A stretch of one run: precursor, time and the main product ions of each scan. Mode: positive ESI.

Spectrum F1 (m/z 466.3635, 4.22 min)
159.128 (100), 319.276 (63), 320.277 (63), 187.139 (62), 368.390 (58), 131.100 (56), 222.133 (56), 355.928 (56), 234.142 (55), 363.353 (55), 370.900 (55), 412.321 (53), 239.204 (52), 339.186 (51), 295.044 (50), 228.204 (49), 302.008 (49), 394.917 (49)

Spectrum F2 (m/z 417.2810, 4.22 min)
221.157 (100), 177.128 (91), 144.097 (78), 322.911 (75), 395.704 (71), 304.076 (70), 367.382 (70), 350.940 (69), 387.751 (68), 336.081 (66), 120.102 (65), 133.097 (65), 368.241 (65), 290.948 (64), 342.913 (61), 370.954 (61), 159.080 (60), 346.420 (60)

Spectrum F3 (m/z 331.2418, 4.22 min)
331.244 (100), 253.933 (26), 237.947 (22), 259.078 (21), 329.228 (20), 200.939 (19), 276.929 (19), 306.947 (19), 296.903 (19), 221.090 (17), 173.033 (17), 216.957 (16), 231.076 (16), 134.951 (15), 206.985 (15), 290.935 (15), 285.225 (14), 313.228 (14)

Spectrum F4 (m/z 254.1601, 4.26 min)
216.961 (100), 198.932 (73), 93.032 (62), 173.098 (51), 173.062 (47), 150.979 (46), 136.087 (44), 199.950 (43), 141.035 (41), 156.998 (41), 136.991 (39), 247.933 (39), 147.925 (38), 171.964 (38), 205.080 (38), 233.935 (38), 234.938 (35), 194.921 (34)

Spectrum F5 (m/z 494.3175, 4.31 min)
494.317 (100), 144.091 (19), 426.978 (19), 441.465 (18), 265.208 (18), 492.804 (17), 378.924 (16), 380.355 (16), 458.284 (15), 491.369 (14), 430.043 (14), 424.928 (13), 133.102 (13), 332.902 (13), 375.858 (13), 304.886 (13), 479.297 (13), 378.897 (12)

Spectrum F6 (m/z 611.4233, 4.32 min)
611.422 (100), 609.375 (70), 103.996 (58), 292.230 (58), 428.682 (46), 435.468 (44), 503.051 (43), 464.956 (41), 465.003 (40), 507.839 (40), 322.164 (38), 430.844 (37), 428.855 (36), 338.186 (35), 397.874 (33), 564.151 (33), 244.059 (32), 404.976 (32)

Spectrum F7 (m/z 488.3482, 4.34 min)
488.347 (100), 413.301 (44), 104.850 (40), 423.858 (38), 315.667 (36), 343.887 (30), 279.083 (29), 186.136 (29), 224.074 (29), 301.299 (29), 428.895 (29), 144.091 (27), 167.153 (25), 253.147 (24), 452.330 (24), 205.148 (24), 434.841 (24), 474.294 (24)

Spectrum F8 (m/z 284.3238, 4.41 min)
184.130 (100), 224.166 (96), 192.923 (65), 226.944 (59), 135.072 (58), 151.106 (58), 213.095 (55), 137.073 (51), 130.981 (47), 150.110 (46), 205.148 (43), 227.946 (43), 118.067 (41), 116.057 (40), 185.929 (40), 172.078 (38), 198.952 (38), 163.094 (37)

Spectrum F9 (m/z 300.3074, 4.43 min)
140.157 (100), 263.748 (66), 261.210 (42), 275.224 (37), 209.175 (34), 150.102 (32), 171.142 (32), 174.079 (30), 285.192 (30), 300.308 (30), 164.125 (29), 223.133 (29), 229.108 (28), 238.936 (28), 207.911 (26), 275.021 (26), 200.065 (25), 83.911 (24)

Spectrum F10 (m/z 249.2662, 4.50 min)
135.069 (100), 245.139 (61), 191.962 (54), 116.109 (49), 146.129 (49), 205.947 (43), 217.094 (43), 227.964 (43), 247.237 (42), 234.981 (41), 95.093 (40), 237.121 (40), 137.108 (39), 237.152 (39), 162.955 (38), 193.144 (36), 170.069 (35), 134.035 (34)

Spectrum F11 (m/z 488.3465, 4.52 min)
488.344 (100), 413.303 (19), 102.087 (17), 171.134 (17), 414.306 (17), 446.936 (17), 315.140 (16), 368.923 (16), 394.866 (15), 331.183 (15), 486.813 (15), 259.938 (15), 324.025 (14), 341.403 (14), 370.908 (14), 452.295 (14), 138.145 (14), 411.903 (14)

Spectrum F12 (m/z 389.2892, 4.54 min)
389.288 (100), 327.935 (11), 205.151 (9), 351.913 (8), 210.003 (8), 258.934 (8), 276.943 (8), 352.904 (8), 351.398 (7), 304.983 (7), 161.059 (7), 281.917 (7), 178.137 (6), 252.100 (6), 284.906 (6), 204.098 (6), 285.077 (6), 343.090 (6)

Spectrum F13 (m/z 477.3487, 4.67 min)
477.347 (100), 227.147 (43), 388.904 (40), 226.908 (37), 265.098 (35), 384.083 (34), 369.005 (34), 457.288 (34), 336.902 (31), 475.357 (31), 410.890 (30), 379.889 (29), 322.904 (28), 336.376 (28), 305.205 (28), 153.099 (27), 163.023 (27), 327.333 (25)

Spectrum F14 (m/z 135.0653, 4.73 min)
117.846 (100), 122.082 (44), 100.964 (35), 115.976 (17), 116.940 (13)

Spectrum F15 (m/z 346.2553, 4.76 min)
230.161 (100), 286.227 (53), 174.091 (48), 116.090 (21), 230.193 (19), 250.913 (19), 287.091 (17), 132.975 (17), 217.911 (17), 267.221 (17), 223.160 (16), 262.943 (16), 263.712 (16), 268.153 (16), 201.111 (15), 231.159 (15), 103.068 (15), 105.921 (15)

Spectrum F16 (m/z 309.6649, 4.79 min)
199.126 (100), 246.112 (94), 240.110 (88), 278.974 (88), 165.180 (86), 152.971 (82), 164.996 (80), 156.985 (78), 161.982 (78), 121.112 (76), 109.114 (73), 123.054 (73), 214.017 (73), 170.027 (71), 250.948 (71), 152.091 (67), 294.941 (67), 123.091 (65)

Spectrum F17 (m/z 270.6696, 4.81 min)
260.949 (100), 136.084 (98), 244.127 (94), 134.115 (90), 187.006 (87), 209.954 (87), 253.156 (87), 156.995 (85), 200.170 (85), 121.077 (83), 108.100 (81), 227.862 (81), 238.177 (79), 126.111 (77), 181.140 (77), 181.113 (75), 161.143 (73), 198.977 (73)

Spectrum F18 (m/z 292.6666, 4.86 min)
141.125 (100), 244.153 (89), 262.160 (83), 258.118 (82), 146.115 (74), 252.932 (71), 214.933 (70), 227.151 (70), 266.984 (70), 116.986 (68), 160.150 (67), 267.036 (67), 122.108 (65), 231.125 (65), 235.150 (65), 251.130 (65), 167.006 (64), 210.205 (64)

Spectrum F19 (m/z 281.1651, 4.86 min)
184.128 (100), 212.927 (23), 212.162 (20), 193.964 (18), 210.101 (18), 197.140 (17), 157.070 (16), 164.978 (16), 171.088 (16), 139.056 (15), 154.081 (15), 171.119 (15), 136.949 (14), 163.084 (14), 198.944 (14), 218.052 (14), 184.188 (14), 185.134 (14)

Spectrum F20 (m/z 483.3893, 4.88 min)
337.283 (100), 412.326 (73), 313.111 (58), 320.284 (53), 284.886 (50), 412.372 (50), 413.336 (49), 165.106 (47), 221.208 (46), 338.290 (46), 323.208 (43), 350.828 (43), 210.155 (42), 373.884 (41), 402.365 (40), 214.183 (39), 187.131 (38), 278.156 (38)

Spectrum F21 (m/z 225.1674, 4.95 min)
138.975 (100), 104.965 (71), 101.960 (52), 134.035 (44), 166.084 (42), 184.986 (42), 175.002 (40), 120.965 (37), 191.075 (37), 137.071 (35), 121.081 (31), 126.973 (31), 150.967 (31), 134.921 (30), 210.064 (22), 177.993 (6), 190.965 (5)

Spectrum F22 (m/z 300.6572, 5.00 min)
244.153 (100), 253.160 (79), 257.099 (64), 185.104 (58), 227.138 (58), 215.143 (56), 147.142 (54), 169.151 (51), 109.112 (50), 212.924 (50), 226.147 (49), 287.057 (49), 216.965 (48), 125.109 (45), 185.075 (45), 240.061 (45), 72.018 (43), 199.098 (43)

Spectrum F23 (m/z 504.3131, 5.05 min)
504.311 (100), 162.954 (38), 263.150 (37), 171.062 (33), 501.271 (33), 164.095 (32), 467.672 (30), 486.299 (29), 162.081 (28), 414.096 (28), 300.860 (28), 473.289 (28), 391.334 (27), 414.201 (27), 319.188 (26), 214.985 (26), 305.164 (26), 374.204 (26)

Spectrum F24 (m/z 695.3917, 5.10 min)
695.388 (100), 405.293 (85), 52.906 (80), 441.252 (78), 327.193 (75), 618.264 (73), 578.796 (68), 643.864 (68), 495.826 (61), 662.754 (59), 606.286 (58), 177.131 (56), 288.959 (56), 506.297 (56), 437.218 (54), 532.869 (53), 613.083 (53), 508.709 (51)

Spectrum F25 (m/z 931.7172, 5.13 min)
448.349 (100), 430.337 (70), 466.363 (63), 412.321 (44), 771.677 (24), 278.253 (22), 666.094 (22), 468.362 (21), 646.341 (21), 717.955 (21), 417.241 (20), 338.416 (20), 337.282 (19), 413.321 (19), 891.786 (19), 865.361 (18), 414.339 (18), 702.450 (18)

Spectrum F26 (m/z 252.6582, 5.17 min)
105.078 (100), 231.161 (70), 145.113 (67), 107.099 (58), 159.142 (56), 235.197 (56), 181.097 (55), 231.180 (55), 176.112 (53), 194.125 (53), 171.140 (51), 160.136 (50), 226.146 (50), 147.128 (49), 206.137 (48), 245.220 (48), 185.108 (46), 91.063 (44)

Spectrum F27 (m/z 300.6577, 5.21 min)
135.062 (100), 235.151 (83), 142.138 (72), 202.016 (60), 226.146 (55), 123.916 (54), 197.109 (53), 164.940 (51), 231.162 (51), 240.252 (51), 254.155 (51), 298.885 (51), 281.142 (50), 119.098 (50), 278.106 (50), 227.201 (49), 238.143 (48), 107.090 (47)

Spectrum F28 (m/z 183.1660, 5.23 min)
116.989 (100), 101.960 (69), 98.969 (63), 128.972 (55), 99.990 (49), 116.029 (44), 130.962 (42), 153.080 (40), 120.991 (39), 84.952 (37), 136.933 (34), 140.976 (34), 126.978 (30), 97.860 (28), 114.966 (23), 129.144 (21)

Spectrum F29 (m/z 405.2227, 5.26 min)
350.073 (100), 403.271 (61), 337.940 (48), 132.111 (47), 262.272 (47), 306.183 (47), 217.118 (45), 286.227 (43), 123.124 (42), 371.943 (42), 261.068 (41), 256.015 (39), 367.904 (39), 283.048 (38), 105.078 (37), 264.922 (37), 295.170 (37), 403.215 (37)

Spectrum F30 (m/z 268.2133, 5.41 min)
183.088 (100), 217.928 (82), 237.127 (81), 201.099 (73), 91.063 (72), 120.965 (72), 265.175 (70), 197.137 (63), 202.100 (63), 142.999 (58), 183.007 (58), 119.098 (57), 121.053 (57), 147.074 (57), 136.075 (55), 201.024 (55), 250.176 (55), 128.972 (48)

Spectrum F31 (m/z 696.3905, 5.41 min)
696.385 (100), 122.040 (58), 468.309 (58), 590.061 (56), 282.124 (55), 635.061 (54), 438.968 (53), 293.067 (50), 455.361 (50), 487.366 (50), 109.108 (46), 309.161 (46), 533.310 (45), 261.062 (44), 335.180 (44), 515.276 (44), 529.730 (44), 560.803 (44)

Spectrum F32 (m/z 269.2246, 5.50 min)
199.139 (100), 134.949 (58), 182.119 (57), 127.015 (55), 161.074 (53), 114.983 (49), 156.037 (49), 121.099 (47), 197.134 (47), 138.976 (46), 146.961 (46), 181.103 (45), 197.115 (45), 176.921 (44), 242.041 (44), 147.069 (43), 111.123 (41), 185.116 (41)

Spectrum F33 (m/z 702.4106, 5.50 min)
262.278 (100), 280.288 (66), 263.284 (54), 264.291 (35), 657.109 (35), 243.052 (33), 303.188 (33), 417.098 (33), 94.073 (32), 418.950 (32), 158.974 (31), 636.797 (29), 305.873 (29), 437.222 (29), 549.846 (29), 133.112 (28), 247.269 (28), 313.196 (28)

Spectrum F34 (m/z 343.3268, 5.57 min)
240.253 (100), 241.256 (21), 121.039 (14), 229.092 (13), 149.978 (12), 214.979 (12), 321.389 (12), 298.930 (12), 324.150 (12), 170.027 (11), 143.030 (11), 111.048 (11), 233.296 (11), 157.063 (10), 256.920 (10), 134.120 (10), 261.957 (10), 193.122 (10)

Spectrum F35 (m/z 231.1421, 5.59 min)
160.093 (100), 138.990 (79), 131.063 (73), 120.967 (62), 194.930 (57), 139.068 (55), 142.146 (54), 150.121 (52), 157.028 (48), 151.059 (47), 118.082 (44), 185.013 (43), 203.115 (43), 119.100 (42), 121.007 (42), 152.054 (42), 189.088 (42), 116.940 (41)

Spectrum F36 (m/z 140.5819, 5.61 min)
124.014 (100), 96.036 (39), 138.035 (36), 114.046 (30), 135.055 (28)

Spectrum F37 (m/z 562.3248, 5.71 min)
283.045 (100), 284.050 (30), 265.033 (21), 335.198 (20), 293.855 (19), 305.160 (18), 307.190 (17), 331.324 (17), 240.770 (16), 523.336 (16), 147.132 (16), 378.912 (16), 399.141 (15), 171.033 (15), 285.047 (15), 289.178 (15), 381.905 (15), 283.302 (14)

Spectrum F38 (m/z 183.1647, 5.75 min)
153.035 (100), 101.963 (81), 144.017 (58), 176.988 (57), 131.967 (56), 115.974 (52), 134.955 (52), 95.023 (49), 102.937 (47), 98.967 (46), 116.985 (46), 128.972 (46), 105.075 (45), 130.962 (43), 138.963 (41), 171.043 (41), 174.986 (38), 147.006 (36)

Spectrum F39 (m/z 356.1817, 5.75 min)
275.144 (100), 228.076 (85), 156.052 (62), 131.012 (48), 293.078 (47), 315.185 (45), 311.094 (41), 191.039 (38), 245.173 (36), 267.934 (36), 173.036 (36), 177.006 (35), 276.155 (34), 157.133 (31), 224.921 (31), 294.090 (31), 177.147 (31), 251.083 (31)

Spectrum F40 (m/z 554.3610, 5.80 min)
276.295 (100), 294.314 (33), 277.296 (31), 133.111 (27), 96.086 (26), 262.062 (21), 318.172 (19), 362.950 (19), 392.847 (19), 109.095 (18), 148.136 (18), 196.228 (18), 356.179 (18), 219.235 (18), 456.985 (18), 321.293 (17), 95.093 (17), 220.226 (17)

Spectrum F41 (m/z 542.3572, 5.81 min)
264.293 (100), 265.294 (31), 389.391 (14), 282.300 (13), 521.962 (12), 459.124 (10), 220.049 (10), 320.302 (9), 513.727 (9), 290.174 (9), 157.115 (8), 295.180 (8), 381.275 (8), 277.145 (8), 277.844 (8), 437.859 (8), 485.825 (8), 337.132 (8)

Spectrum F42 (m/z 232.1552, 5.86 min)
188.088 (100), 132.072 (16), 133.108 (16), 141.082 (15), 144.108 (15), 205.120 (15), 169.081 (14), 189.091 (14), 160.083 (14), 228.069 (14), 132.104 (14), 165.923 (14), 101.958 (13), 142.032 (12), 158.937 (12), 187.133 (12), 125.062 (11), 176.157 (11)

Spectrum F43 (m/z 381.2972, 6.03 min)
381.298 (100), 131.012 (92), 171.080 (83), 275.190 (67), 303.944 (64), 149.028 (60), 130.096 (58), 109.082 (56), 358.911 (53), 272.150 (52), 177.136 (50), 196.112 (50), 228.165 (50), 147.088 (49), 279.120 (49), 137.071 (48), 173.093 (48), 191.097 (48)

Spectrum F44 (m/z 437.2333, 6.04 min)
437.233 (100), 181.105 (5), 305.049 (5), 296.097 (5), 109.037 (4), 254.904 (4), 341.421 (4), 290.276 (4), 156.973 (4), 187.169 (4), 221.048 (4), 407.246 (4), 115.011 (4), 212.053 (4), 219.040 (4), 314.342 (4), 417.334 (4), 342.235 (4)

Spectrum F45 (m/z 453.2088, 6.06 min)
187.166 (100), 156.047 (64), 262.179 (58), 235.100 (56), 411.011 (54), 227.090 (53), 347.220 (53), 396.905 (53), 453.206 (51), 207.126 (48), 317.912 (48), 388.892 (48), 323.251 (47), 351.167 (47), 131.097 (46), 250.141 (44), 123.124 (43), 314.154 (43)

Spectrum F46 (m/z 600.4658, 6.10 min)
582.450 (100), 583.457 (53), 533.319 (39), 434.234 (34), 332.245 (31), 421.296 (31), 280.135 (31), 534.323 (30), 147.137 (30), 334.300 (29), 500.366 (28), 584.455 (28), 335.299 (27), 317.008 (26), 585.491 (26), 256.945 (26), 504.122 (26), 516.279 (26)

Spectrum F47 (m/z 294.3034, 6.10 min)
137.068 (100), 107.090 (55), 188.041 (49), 202.933 (49), 221.069 (48), 133.115 (46), 123.087 (45), 109.070 (41), 135.090 (40), 121.077 (39), 163.163 (39), 186.127 (39), 109.112 (39), 278.223 (39), 95.093 (38), 132.095 (37), 252.292 (37), 149.157 (36)

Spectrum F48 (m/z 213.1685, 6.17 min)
111.053 (100), 128.079 (80), 122.963 (59), 130.085 (57), 136.941 (52), 129.088 (49), 204.917 (49), 136.101 (48), 139.094 (48), 150.007 (48), 131.094 (47), 135.088 (47), 98.999 (46), 91.065 (43), 167.042 (43), 172.960 (42), 133.076 (41), 159.132 (41)

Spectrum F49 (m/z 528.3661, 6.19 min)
285.268 (100), 173.119 (62), 525.336 (61), 237.109 (55), 239.145 (50), 403.275 (50), 149.145 (48), 212.221 (48), 320.209 (48), 329.010 (48), 159.125 (46), 319.298 (46), 117.081 (45), 241.215 (44), 292.192 (44), 442.306 (44), 135.090 (43), 161.146 (43)

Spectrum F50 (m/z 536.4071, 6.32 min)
536.408 (100), 104.117 (75), 132.110 (20), 349.862 (14), 97.072 (13), 124.056 (12), 305.205 (12), 340.907 (12), 370.203 (12), 453.155 (12), 219.199 (11), 326.149 (10), 163.015 (10), 291.267 (10), 274.949 (10), 97.034 (9), 304.666 (9), 313.305 (9)

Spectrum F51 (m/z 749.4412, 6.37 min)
749.439 (100), 393.234 (9), 184.088 (9), 614.849 (8), 406.339 (8), 473.570 (8), 321.082 (7), 552.828 (7), 641.472 (7), 481.688 (7), 362.310 (7), 213.138 (7), 731.258 (7), 398.970 (7), 500.219 (7), 408.323 (6), 438.313 (6), 587.308 (6)

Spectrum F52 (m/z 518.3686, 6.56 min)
459.291 (100), 184.088 (79), 146.996 (43), 460.297 (38), 515.433 (24), 104.117 (24), 242.301 (23), 313.303 (21), 125.109 (19), 335.143 (16), 401.303 (16), 104.132 (16), 314.317 (16), 450.050 (15), 233.244 (15), 166.906 (15), 195.116 (15), 109.108 (14)

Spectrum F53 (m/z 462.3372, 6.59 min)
419.289 (100), 402.279 (36), 230.157 (26), 339.312 (24), 253.137 (19), 160.128 (18), 371.249 (18), 251.146 (17), 268.143 (17), 340.322 (17), 432.146 (17), 153.102 (17), 146.009 (16), 315.730 (16), 357.201 (16), 419.215 (16), 231.146 (15), 420.863 (15)

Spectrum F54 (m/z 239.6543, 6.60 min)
111.037 (100), 142.091 (95), 124.023 (93), 121.072 (91), 191.124 (84), 169.965 (83), 195.005 (79), 173.022 (78), 104.922 (76), 127.020 (74), 229.041 (72), 170.027 (69), 230.003 (69), 135.871 (67), 154.957 (67), 169.032 (67), 179.126 (66), 222.109 (66)

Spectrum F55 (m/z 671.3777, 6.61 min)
671.383 (100), 283.039 (36), 491.289 (28), 492.295 (24), 104.112 (23), 284.049 (22), 365.240 (20), 669.468 (17), 302.668 (16), 404.219 (16), 320.298 (14), 490.336 (14), 491.377 (14), 326.304 (14), 337.245 (13), 121.112 (12), 123.050 (12), 331.217 (12)

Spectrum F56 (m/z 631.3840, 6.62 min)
155.025 (100), 366.184 (70), 381.835 (64), 580.804 (61), 365.169 (58), 568.014 (54), 205.179 (48), 134.120 (46), 448.253 (46), 311.267 (45), 388.084 (44), 145.116 (43), 255.229 (43), 363.166 (43), 364.206 (43), 507.412 (43), 363.242 (42), 446.351 (42)

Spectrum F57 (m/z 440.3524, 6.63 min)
266.308 (100), 284.320 (29), 267.312 (19), 364.296 (17), 98.991 (14), 285.322 (11), 203.112 (11), 155.029 (9), 125.016 (9), 189.184 (9), 270.043 (9), 404.243 (9), 280.151 (8), 302.973 (8), 97.115 (8), 237.051 (8), 191.198 (8), 142.035 (8)

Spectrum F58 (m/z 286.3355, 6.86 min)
284.356 (100), 184.129 (55), 198.946 (53), 105.079 (47), 201.962 (46), 118.125 (44), 70.052 (40), 122.102 (40), 222.023 (39), 139.122 (38), 171.116 (37), 238.011 (37), 242.943 (37), 109.108 (36), 131.011 (36), 145.020 (36), 154.949 (36), 167.107 (36)

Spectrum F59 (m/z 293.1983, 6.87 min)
182.066 (100), 195.116 (71), 263.160 (62), 219.052 (60), 118.932 (58), 167.119 (58), 111.104 (56), 119.098 (53), 176.094 (51), 175.005 (50), 181.046 (49), 181.070 (49), 101.956 (48), 147.052 (48), 180.972 (48), 129.080 (47), 167.017 (46), 178.947 (46)

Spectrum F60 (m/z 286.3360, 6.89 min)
136.942 (100), 156.928 (65), 243.953 (65), 99.055 (62), 102.020 (62), 167.916 (62), 107.093 (60), 191.959 (60), 185.133 (57), 164.975 (56), 184.126 (55), 136.093 (54), 137.143 (54), 109.035 (51), 263.111 (50), 194.988 (48), 227.069 (48), 240.937 (48)

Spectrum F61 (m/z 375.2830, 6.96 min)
375.281 (100), 190.110 (22), 196.964 (19), 133.066 (19), 130.089 (19), 111.090 (18), 192.086 (18), 373.323 (17), 132.974 (17), 164.927 (17), 295.071 (17), 123.124 (16), 208.201 (16), 115.077 (16), 165.144 (16), 231.161 (16), 234.225 (16), 289.205 (15)

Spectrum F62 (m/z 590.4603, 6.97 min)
590.457 (100), 293.202 (53), 291.259 (45), 419.219 (34), 363.250 (25), 273.245 (23), 133.112 (22), 292.280 (22), 193.100 (21), 497.294 (21), 317.238 (21), 388.335 (21), 323.136 (20), 333.273 (20), 244.176 (19), 514.544 (19), 243.098 (19), 104.124 (18)

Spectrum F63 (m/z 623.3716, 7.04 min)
283.042 (100), 341.334 (39), 443.291 (27), 623.370 (27), 271.342 (22), 270.340 (19), 619.487 (18), 428.900 (18), 620.146 (17), 444.291 (17), 182.141 (16), 119.094 (15), 203.065 (15), 590.176 (15), 339.233 (14), 355.278 (14), 244.077 (14), 496.864 (14)

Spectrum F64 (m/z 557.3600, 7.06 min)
301.167 (100), 279.181 (74), 270.338 (48), 280.187 (38), 302.168 (32), 277.204 (26), 271.338 (23), 286.334 (20), 478.944 (18), 554.420 (16), 289.165 (15), 108.120 (15), 158.979 (15), 206.991 (15), 281.162 (15), 303.167 (15), 276.201 (14), 278.234 (14)

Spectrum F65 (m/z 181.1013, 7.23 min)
107.058 (100), 129.085 (58), 116.942 (53), 122.961 (48), 123.047 (42), 95.041 (37), 152.964 (28), 106.872 (8), 166.795 (5)

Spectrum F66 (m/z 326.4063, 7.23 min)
186.234 (100), 159.132 (45), 119.094 (43), 138.979 (29), 120.103 (28), 157.102 (28), 185.224 (26), 183.961 (24), 153.141 (24), 121.103 (22), 225.136 (22), 112.090 (22), 174.994 (21), 184.223 (20), 286.335 (20), 158.205 (20), 150.004 (19), 181.996 (19)

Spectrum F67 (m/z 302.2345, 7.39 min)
136.943 (100), 184.084 (76), 185.088 (76), 210.107 (56), 187.929 (53), 192.982 (51), 225.979 (51), 259.126 (47), 247.175 (46), 162.960 (46), 192.078 (46), 135.127 (45), 252.979 (45), 134.018 (41), 148.121 (41), 104.110 (39), 142.089 (39), 179.934 (39)

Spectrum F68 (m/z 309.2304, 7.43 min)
164.996 (100), 154.958 (89), 222.978 (65), 118.933 (50), 131.985 (50), 136.937 (49), 109.039 (48), 134.108 (47), 138.074 (46), 107.096 (45), 157.984 (45), 217.901 (45), 176.964 (44), 208.227 (44), 109.008 (43), 251.177 (43), 138.981 (42), 182.124 (42)

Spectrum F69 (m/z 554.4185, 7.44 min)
554.422 (100), 309.224 (78), 157.113 (76), 311.145 (65), 267.210 (55), 308.115 (42), 552.406 (41), 286.334 (39), 551.389 (39), 307.016 (39), 276.204 (35), 115.043 (34), 128.081 (34), 215.160 (34), 269.126 (34), 186.138 (33), 319.227 (33), 424.316 (33)

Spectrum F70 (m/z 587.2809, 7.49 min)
587.281 (100), 584.936 (44), 528.363 (34), 544.282 (31), 302.242 (30), 418.253 (26), 532.275 (24), 263.156 (24), 269.151 (24), 279.119 (24), 307.155 (23), 563.398 (23), 334.160 (23), 368.408 (23), 276.217 (22), 301.136 (22), 336.281 (21), 505.286 (21)

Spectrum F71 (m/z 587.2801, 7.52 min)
587.282 (100), 585.423 (36), 376.272 (34), 584.961 (26), 527.366 (25), 310.212 (24), 318.146 (23), 545.295 (22), 555.418 (22), 475.261 (21), 249.210 (20), 142.951 (19), 293.195 (19), 510.442 (19), 527.245 (19), 147.115 (19), 170.869 (19), 276.290 (19)

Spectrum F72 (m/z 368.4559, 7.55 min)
368.455 (100), 256.322 (44), 254.306 (12), 156.186 (12), 278.096 (8), 258.121 (8), 282.973 (8), 179.990 (7), 289.121 (7), 134.111 (7), 166.140 (7), 263.156 (7), 325.229 (7), 180.121 (7), 196.132 (6), 205.102 (6), 257.146 (6), 121.039 (6)

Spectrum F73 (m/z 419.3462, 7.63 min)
401.335 (100), 187.130 (62), 265.133 (56), 344.252 (53), 207.074 (52), 250.175 (50), 135.104 (48), 254.151 (48), 277.159 (46), 165.103 (45), 417.329 (45), 390.884 (44), 234.047 (43), 322.135 (41), 388.327 (41), 137.108 (40), 210.118 (39), 309.136 (39)

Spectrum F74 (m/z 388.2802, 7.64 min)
216.112 (100), 388.283 (100), 176.121 (97), 121.114 (90), 169.125 (82), 134.109 (67), 149.104 (67), 194.132 (57), 327.271 (56), 328.243 (50), 173.098 (49), 233.104 (45), 289.205 (45), 257.181 (44), 148.157 (43), 195.155 (41), 207.183 (41), 299.256 (41)

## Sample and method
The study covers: Acropora, Porites
Acquired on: maXis
Method: maXis qTOF positive mode
Setting: Vostok island
Transect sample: C
Material: coral or algae tissue disc
Extract: 70% methanol
Title: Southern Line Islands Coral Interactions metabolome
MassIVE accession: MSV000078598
